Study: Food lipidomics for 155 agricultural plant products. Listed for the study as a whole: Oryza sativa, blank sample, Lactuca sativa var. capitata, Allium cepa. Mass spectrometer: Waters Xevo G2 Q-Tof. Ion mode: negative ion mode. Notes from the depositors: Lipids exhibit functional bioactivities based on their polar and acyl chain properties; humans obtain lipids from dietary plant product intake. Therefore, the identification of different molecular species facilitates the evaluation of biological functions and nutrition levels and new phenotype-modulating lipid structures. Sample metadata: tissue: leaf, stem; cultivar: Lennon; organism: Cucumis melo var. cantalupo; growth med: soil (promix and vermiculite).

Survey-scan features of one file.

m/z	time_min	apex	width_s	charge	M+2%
971.5303	3.29	1.9e2	3	-	-
124.0530	3.30	2.3e2	3	-	-
299.2000	3.30	2.0e2	13	-	-
195.8117	3.31	6.4e2	12	-	-
665.4193	3.31	5.7e2	3	-	-
846.5247	3.31	2.1e2	2	-	-
636.4185	3.32	4.2e2	4	-	-
671.4755	3.32	3.9e2	3	1	-
746.5036	3.32	3.9e2	3	-	-
841.5617	3.32	2.0e2	4	-	-
861.5677	3.33	3.8e2	7	-	-
219.8491	3.33	3.7e2	3	-	-
693.4476	3.33	4.4e2	3	1	-
634.4482	3.33	3.6e2	2	-	-
123.0561	3.33	3.2e2	3	-	-
159.9763	3.33	2.0e2	9	-	-
691.4315	3.33	4.3e2	2	-	-
863.4395	3.33	4.2e2	1	-	-
116.9276	3.33	2.7e2	2	-	-
840.5435	3.34	6.3e2	3	-	-
774.5431	3.34	4.2e2	3	-	-
136.0497	3.34	2.9e2	10	-	-
831.4975	3.34	2.5e2	2	-	-
144.9214	3.34	1.9e2	5	-	-
876.5801	3.35	4.1e2	5	-	-
144.8825	3.35	2.8e2	11	-	-
1145.6462	3.36	3.7e2	3	-	-
1160.6256	3.36	2.2e2	4	-	-
824.5514	3.36	6.9e2	5	-	-
1197.8864	3.36	6.9e2	2	-	-
739.4636	3.36	5.8e2	4	-	-
106.0388	3.36	4.2e2	5	-	-
693.4576	3.36	2.5e2	3	-	-
936.6322	3.37	5.1e2	4	-	-
851.5853	3.37	3.2e2	4	-	-
322.7165	3.37	3.1e2	6	-	-
912.5929	3.37	2.8e2	4	-	-
772.5137	3.37	2.3e2	2	-	-
803.4946	3.39	6.4e2	3	-	-
972.6128	3.39	3.2e2	4	-	-
984.5557	3.40	4.0e2	5	-	-
1019.5278	3.40	3.8e2	5	-	-
771.1769	3.42	2.4e2	5	-	-
158.9773	3.45	7.1e2	4	-	-
144.8806	3.45	2.7e2	5	-	-
909.5508	3.45	2.3e2	4	-	-
972.5511	3.46	7.2e2	14	-	-
970.5482	3.46	2.8e2	5	-	-
199.8071	3.46	4.6e2	5	-	-
136.0537	3.46	1.9e2	2	-	-
765.4761	3.46	7.4e2	4	1	-
195.8134	3.46	6.1e2	2	-	-
671.4716	3.46	4.9e2	3	-	-
848.5589	3.46	4.8e2	2	-	-
691.4410	3.46	4.7e2	10	-	-
322.7134	3.46	4.1e2	4	-	-
221.8431	3.46	3.8e2	3	-	-
255.8205	3.46	2.9e2	2	-	-
858.5216	3.46	2.5e2	1	-	-
805.5007	3.47	6.6e2	2	-	-
888.6066	3.47	4.3e2	2	-	-
1007.5366	3.47	2.8e2	3	-	-
692.4329	3.47	2.3e2	2	-	-
121.0453	3.47	1.9e2	1	-	-
731.5230	3.47	3.2e2	2	-	-
794.5270	3.47	3.0e2	3	-	-
219.8482	3.48	7.1e2	1	-	-
834.5620	3.48	6.3e2	5	-	-
808.5144	3.48	6.2e2	3	-	-
693.4533	3.48	4.2e2	9	1	-
712.4852	3.48	4.0e2	3	-	-
888.5868	3.48	2.0e2	5	-	-
862.5930	3.49	5.0e2	9	-	-
805.3806	3.49	2.2e2	3	-	-
821.5152	3.51	2.3e2	6	-	-
973.5517	3.55	5.9e2	7	-	-
862.5823	3.55	5.9e2	13	-	-
1021.6007	3.55	3.3e2	7	-	-
1025.5847	3.55	2.0e2	11	-	-
109.0388	3.65	5.0e2	21	-	-
142.8842	3.65	2.9e2	15	-	-
148.0520	3.67	2.5e2	9	-	-
757.5058	3.70	4.3e2	13	-	-
795.5129	3.70	3.8e2	9	-	-
931.5037	3.73	2.8e2	13	-	-
1450.0063	3.73	2.1e2	11	-	-
813.5503	3.76	2.3e2	9	-	-
814.5278	3.76	2.2e2	13	-	-
123.0578	3.76	1.9e2	19	-	-
158.9725	3.79	6.1e2	13	-	-
158.9756	3.82	5.4e2	11	-	-
764.5197	3.82	3.2e2	11	-	-
863.3640	3.89	5.8e2	6	-	-
836.5423	3.92	6.8e2	14	-	-
850.5530	3.92	4.1e2	13	-	-
786.5034	3.92	3.5e2	6	-	-
771.5272	3.95	6.7e2	12	-	-
789.5329	3.95	4.4e2	14	-	-
1583.1284	3.98	6.5e2	6	-	-
1435.0194	4.02	7.0e2	10	-	-
847.4573	4.02	3.7e2	12	-	-
1582.1065	4.02	3.6e2	15	-	-
812.4270	4.02	3.5e2	10	-	-
758.5023	4.02	3.5e2	10	-	-
767.5347	4.02	2.4e2	14	-	-
809.5451	4.05	5.1e2	14	-	-
785.4149	4.05	3.8e2	8	-	-
1425.0075	4.05	2.7e2	10	-	-
1011.6095	4.05	1.9e2	8	-	-
978.5905	4.08	6.1e2	9	-	-
596.4927	4.08	5.1e2	6	-	-
843.5619	4.08	2.7e2	11	-	-
142.8817	4.08	2.3e2	11	-	-
100.9355	4.11	6.9e2	7	-	-
669.4581	4.11	2.8e2	7	-	-
100.9294	4.11	2.8e2	14	-	-
759.5185	4.13	5.6e2	12	-	-
1584.1310	4.14	2.7e2	13	-	-
1579.0815	4.14	2.0e2	10	-	-
737.5172	4.16	2.2e2	10	-	-
791.5237	4.16	2.1e2	6	-	-
840.5641	4.17	4.7e2	13	-	-
793.5434	4.17	3.2e2	8	-	-
661.4798	4.19	6.4e2	6	-	-
1506.0565	4.19	3.4e2	5	-	-
1505.0809	4.22	3.9e2	9	1	-
728.5167	4.25	4.6e2	7	-	-
106.0410	4.25	2.0e2	21	-	-
1581.1121	4.25	2.0e2	8	-	-
743.5403	4.27	5.5e2	16	-	-
158.9724	4.29	6.3e2	16	-	-
1508.0651	4.29	2.6e2	9	-	-
1501.0957	4.31	5.0e2	6	-	-
794.5431	4.31	4.4e2	9	1	-
623.4756	4.31	3.9e2	5	-	-
1466.0436	4.31	3.5e2	11	-	-
854.5185	4.31	2.6e2	17	-	-
1586.1196	4.31	2.6e2	9	-	-
1533.1084	4.33	3.7e2	7	-	-
299.2046	4.35	5.4e2	8	-	-
811.5609	4.35	4.5e2	5	-	-
124.0515	4.35	3.1e2	8	-	-
1587.1808	4.35	2.2e2	6	-	-
1588.1588	4.35	2.0e2	12	-	-
1524.1040	4.37	7.0e2	4	1	-
761.5289	4.37	4.4e2	4	-	-
779.5690	4.37	3.4e2	8	-	-
1502.0916	4.39	3.2e2	6	-	-
768.5499	4.40	7.4e2	9	1	-
789.5220	4.42	7.4e2	6	-	-
855.5921	4.42	6.6e2	6	-	-
837.5765	4.42	5.4e2	6	-	-
802.7196	4.42	3.0e2	4	-	-
990.6464	4.44	6.8e2	5	-	-
687.5049	4.44	6.8e2	7	-	-
669.4626	4.44	5.3e2	8	-	-
994.5248	4.46	5.7e2	7	1	-
1052.4380	4.47	5.4e2	6	-	-
1029.5390	4.47	4.9e2	7	-	-
1022.5239	4.47	4.4e2	7	-	-
999.5394	4.49	7.2e2	5	1	-
972.5196	4.49	5.1e2	8	-	-
1043.4129	4.49	4.5e2	5	-	-
1095.5798	4.49	4.0e2	5	-	-
134.8961	4.49	3.4e2	8	-	-
996.5057	4.49	2.8e2	8	-	-
1030.5230	4.49	2.3e2	10	-	-
1028.5493	4.51	4.6e2	8	-	-
1084.3581	4.51	2.1e2	5	-	-
199.8051	4.53	5.2e2	8	-	-
1027.5142	4.53	4.3e2	6	-	-
1023.5486	4.53	4.1e2	7	-	-
1047.5307	4.53	3.3e2	5	-	-
144.8819	4.53	3.2e2	6	-	-
1030.5594	4.53	2.8e2	9	-	-
136.8937	4.53	2.1e2	7	-	-
1017.5484	4.55	7.0e2	5	-	-
1020.5256	4.55	6.5e2	7	-	-
1035.5347	4.55	5.1e2	7	-	-
1040.5342	4.55	3.4e2	8	-	-
695.4651	4.55	2.2e2	10	-	-
806.5859	4.56	6.7e2	9	-	-
671.4622	4.56	3.5e2	15	-	-
817.5517	4.58	5.5e2	4	-	-
740.5385	4.58	4.4e2	6	-	-
854.5841	4.58	2.6e2	5	-	-
794.5545	4.58	2.6e2	4	-	-
741.5302	4.58	2.2e2	9	-	-
158.9743	4.58	7.0e2	8	-	-
180.8413	4.59	7.3e2	16	-	-
806.5777	4.59	6.8e2	4	-	-
1011.5429	4.59	6.7e2	4	1	-
922.6442	4.59	5.2e2	3	-	-
824.5564	4.59	2.7e2	5	-	-
810.5285	4.60	5.4e2	4	-	-
812.5360	4.62	3.3e2	8	-	-
851.5947	4.63	6.2e2	6	1	-
898.5787	4.63	5.3e2	10	-	-
494.4607	4.63	4.0e2	5	-	-
659.4940	4.63	2.9e2	4	-	-
1528.1422	4.65	4.6e2	7	1	-
505.4235	4.65	3.1e2	6	-	-
1487.1181	4.65	2.6e2	4	-	-
868.6084	4.66	3.5e2	6	-	-
299.2033	4.66	3.5e2	7	-	-
712.5043	4.66	2.7e2	8	-	-
815.5764	4.66	2.5e2	6	-	-
137.0119	4.66	1.9e2	6	-	-
777.5645	4.68	4.1e2	3	-	-
770.5713	4.69	6.4e2	6	1	-
826.5619	4.69	4.0e2	4	-	-
714.5056	4.69	3.9e2	9	-	-
136.0539	4.69	2.6e2	6	-	-
915.5558	4.69	2.6e2	6	-	-
870.6078	4.69	2.3e2	16	-	-
599.5182	4.70	5.8e2	3	-	-
848.5741	4.70	5.1e2	6	-	-
883.5603	4.70	3.5e2	3	-	-
1012.5564	4.70	2.5e2	5	-	-
144.8804	4.73	5.1e2	7	-	-
693.4417	4.73	3.7e2	15	-	-
1085.3750	4.73	2.8e2	4	-	-
1044.5423	4.73	2.6e2	6	-	-
1003.5070	4.74	6.0e2	5	-	-
982.5215	4.74	3.6e2	9	-	-
981.5219	4.74	2.4e2	8	-	-
670.4615	4.74	2.2e2	6	-	-
712.4866	4.74	1.9e2	12	-	-
944.4729	4.76	5.2e2	3	-	-
952.7662	4.76	3.6e2	4	-	-
1029.5414	4.76	3.5e2	4	-	-
1020.5021	4.76	3.2e2	4	-	-
803.5640	4.77	7.3e2	6	-	-
1014.5505	4.77	6.4e2	5	-	-
960.6889	4.77	6.3e2	4	-	-
199.8052	4.77	5.7e2	5	-	-
1013.5414	4.77	5.5e2	4	-	-
1028.5516	4.77	4.1e2	4	-	-
994.5219	4.77	3.7e2	10	-	-
1037.5525	4.77	2.4e2	4	-	-
960.7036	4.79	6.4e2	9	-	-
994.6877	4.79	4.3e2	4	1	-
1006.5418	4.79	2.7e2	5	-	-
299.2011	4.79	3.8e2	6	-	-
822.5485	4.79	3.7e2	2	-	-
826.5741	4.80	4.1e2	4	-	-
995.5170	4.80	3.3e2	9	-	-
1585.1947	4.81	3.2e2	4	-	-
817.5705	4.81	3.0e2	4	-	-
800.5344	4.82	5.0e2	6	-	-
121.0430	4.82	2.3e2	3	-	-
928.6365	4.83	6.4e2	10	-	-
899.6726	4.83	5.0e2	3	-	-
844.5906	4.83	4.7e2	4	-	-
820.5525	4.83	3.1e2	6	-	-
142.8861	4.83	2.1e2	4	-	-
134.8983	4.83	1.9e2	4	-	-
608.4020	4.85	6.6e2	4	-	-
671.4742	4.85	4.8e2	8	-	-
829.5974	4.85	3.6e2	6	-	-
544.4522	4.86	7.0e2	5	-	-
842.5860	4.86	5.6e2	6	-	-
1325.1317	4.86	2.6e2	2	-	-
669.4493	4.87	6.2e2	6	-	-
999.5313	4.87	3.5e2	6	-	-
1017.9631	4.87	2.8e2	3	-	-
796.5742	4.87	2.6e2	2	-	-
918.6098	4.87	2.3e2	6	-	-
828.5693	4.88	7.2e2	4	-	-
691.4396	4.88	3.8e2	3	1	-
671.3149	4.88	2.8e2	4	-	-
157.0516	4.89	4.3e2	4	-	-
848.5836	4.89	2.7e2	5	-	-
944.6013	4.89	2.4e2	5	-	-
777.6356	4.90	2.0e2	4	-	-
800.5477	4.91	6.2e2	4	-	-
695.4673	4.91	3.3e2	5	1	-
844.6097	4.91	3.2e2	4	-	-
101.9343	4.91	3.0e2	5	-	-
1301.7648	4.91	3.0e2	3	-	-
142.8824	4.91	2.6e2	8	-	-
1111.5009	4.91	2.0e2	11	-	-
744.5638	4.92	5.6e2	4	1	-
822.5800	4.92	5.0e2	3	-	-
670.4577	4.92	3.6e2	6	-	-
858.6170	4.92	3.1e2	7	-	-
123.0561	4.92	2.6e2	7	-	-
502.4113	4.93	4.8e2	3	-	-
180.8416	4.94	7.4e2	3	-	-
999.5097	4.94	5.3e2	3	1	-
847.5892	4.94	3.1e2	3	-	-
322.7202	4.94	2.7e2	6	-	-
136.0539	4.94	1.9e2	5	-	-
134.0384	4.94	2.7e2	3	-	-
814.5729	4.94	2.4e2	3	-	-
798.6397	4.95	2.2e2	3	-	-
382.3770	4.95	2.1e2	2	-	-
564.2812	4.96	3.8e2	3	-	-
796.6295	4.96	3.6e2	3	-	-
672.4681	4.96	2.4e2	4	-	-
903.6406	4.96	2.1e2	2	-	-
121.0405	4.96	2.0e2	3	-	-
861.6319	4.96	5.2e2	2	-	-
381.3730	4.96	4.1e2	3	-	-
1019.7036	4.96	2.6e2	3	-	-
761.6265	4.96	2.6e2	4	-	-
828.5748	4.97	6.7e2	2	-	-
800.5573	4.97	5.2e2	4	1	-
1012.5591	4.97	4.1e2	2	-	-
671.4775	4.97	6.6e2	2	-	-
1000.5346	4.97	4.2e2	3	1	-
101.9347	4.97	2.7e2	1	-	-
822.5349	4.97	2.6e2	3	-	-
691.4393	4.98	3.4e2	3	-	-
887.6552	4.98	3.2e2	2	-	-
886.6757	4.98	2.9e2	2	-	-
952.5307	4.99	5.7e2	2	-	-
803.5682	4.99	4.3e2	6	-	-
849.5853	4.99	3.7e2	2	-	-
299.2025	4.99	2.7e2	2	-	-
846.5763	4.99	2.2e2	3	-	-
831.6008	4.99	6.8e2	6	-	-
822.5644	4.99	6.2e2	2	-	-
1011.5463	4.99	4.0e2	2	-	-
199.8070	4.99	3.8e2	3	-	-
691.4543	4.99	3.4e2	3	-	-
124.0539	4.99	2.0e2	2	-	-
123.0530	4.99	1.9e2	2	-	-
144.8822	5.00	3.5e2	4	-	-
821.5643	5.00	3.3e2	3	-	-
956.6120	5.00	6.7e2	1	-	-
800.5473	5.00	5.8e2	4	-	-
894.5969	5.00	4.1e2	2	-	-
670.4568	5.00	3.6e2	4	-	-
1112.4935	5.00	3.0e2	2	-	-
825.5543	5.00	2.4e2	4	-	-
121.0422	5.00	2.2e2	2	-	-
860.6316	5.01	6.3e2	5	-	-
829.5798	5.01	3.2e2	3	-	-
803.5551	5.01	3.1e2	2	-	-
814.5646	5.01	2.4e2	4	-	-
694.4662	5.01	2.0e2	4	-	-
524.4013	5.02	5.4e2	4	-	-
299.2001	5.02	4.9e2	3	-	-
945.5839	5.02	2.3e2	1	-	-
159.9751	5.02	2.0e2	3	-	-
195.8106	5.02	7.2e2	10	-	-
997.7113	5.02	4.8e2	3	-	-
823.5733	5.02	4.6e2	2	-	-
987.4857	5.02	3.0e2	2	-	-
1301.7613	5.02	2.7e2	3	-	-
870.6109	5.02	2.2e2	3	-	-
871.6111	5.02	2.0e2	3	-	-
137.0054	5.03	6.7e2	2	-	-
853.6186	5.03	4.7e2	1	-	-
987.5032	5.03	4.2e2	2	-	-
219.8418	5.03	2.9e2	3	-	-
1012.5474	5.03	2.8e2	2	-	-
221.8422	5.03	2.6e2	2	-	-
107.0249	5.03	1.9e2	3	-	-
768.5773	5.03	4.8e2	3	-	-
123.0581	5.03	2.9e2	3	-	-
854.5887	5.04	4.9e2	1	-	-
324.7127	5.04	2.4e2	3	-	-
1112.4801	5.04	2.0e2	2	-	-
867.6352	5.05	6.6e2	3	-	-
136.0521	5.05	4.4e2	2	-	-
672.4715	5.05	3.6e2	2	-	-
956.5443	5.05	3.5e2	3	-	-
134.0344	5.05	2.8e2	2	-	-
134.8958	5.05	2.7e2	4	-	-
988.5169	5.05	2.3e2	1	-	-
932.6461	5.05	2.1e2	2	-	-
782.5798	5.05	6.8e2	3	-	-
951.5138	5.05	5.2e2	3	-	-
1084.5207	5.05	3.5e2	2	-	-
142.8832	5.05	3.1e2	3	-	-
121.0444	5.05	2.8e2	3	-	-
996.7192	5.05	6.1e2	2	-	-
926.6288	5.05	6.1e2	4	1	-
1011.5442	5.05	5.3e2	3	-	-
946.6063	5.05	3.0e2	3	-	-
961.4729	5.05	2.1e2	2	-	-
1015.5052	5.06	4.4e2	5	-	-
983.5320	5.06	4.1e2	3	-	-
824.5358	5.06	3.0e2	3	-	-
322.7173	5.06	2.8e2	3	-	-
535.4334	5.06	2.1e2	2	-	-
691.4316	5.06	4.4e2	2	-	-
1008.5189	5.06	2.7e2	4	-	-
960.5039	5.06	2.6e2	3	-	-
1043.6899	5.07	6.9e2	2	-	-
772.5694	5.07	5.6e2	2	-	-
854.5981	5.07	3.6e2	3	-	-
893.6607	5.07	4.5e2	2	-	-
533.4366	5.07	3.6e2	3	-	-
847.6098	5.07	2.8e2	3	-	-
984.5504	5.07	2.6e2	3	-	-
973.5346	5.08	5.5e2	4	-	-
943.5068	5.08	3.4e2	3	-	-
